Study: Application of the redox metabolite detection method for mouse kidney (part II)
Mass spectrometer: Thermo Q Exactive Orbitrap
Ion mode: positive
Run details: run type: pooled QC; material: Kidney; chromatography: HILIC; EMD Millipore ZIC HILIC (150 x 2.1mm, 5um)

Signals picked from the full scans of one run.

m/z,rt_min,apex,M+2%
165.091,11.37,4.8e4,-
229.235,11.37,4.5e4,-
121.065,11.37,3.9e4,-
174.992,11.37,3.9e4,-
104.112,11.41,1.6e5,-
370.074,11.41,1.2e5,-
128.071,11.41,1.0e5,-
385.015,11.41,8.6e4,-
186.912,11.41,6.9e4,-
185.154,11.41,5.5e4,-
244.191,11.41,5.0e4,-
189.149,11.41,4.8e4,-
164.930,11.44,2.0e5,-
145.097,11.44,1.9e5,-
233.124,11.44,1.1e5,-
485.141,11.44,9.0e4,-
176.924,11.44,7.4e4,-
263.087,11.44,7.1e4,-
322.047,11.44,7.1e4,-
343.033,11.44,6.5e4,-
634.112,11.44,6.5e4,-
152.071,11.44,6.5e4,-
281.030,11.44,5.1e4,-
138.091,11.44,4.3e4,-
159.149,11.44,4.3e4,-
74.060,11.44,4.2e4,-
299.031,11.44,4.1e4,-
378.998,11.44,4.0e4,-
144.066,11.44,3.5e4,-
131.086,11.44,3.3e4,-
287.038,11.48,3.0e5,-
192.050,11.48,1.6e5,-
220.925,11.48,1.1e5,-
309.020,11.48,8.2e4,-
198.906,11.48,7.6e4,-
177.958,11.48,7.1e4,-
321.051,11.48,6.4e4,-
149.060,11.48,5.7e4,-
182.190,11.48,5.2e4,-
374.063,11.48,5.2e4,-
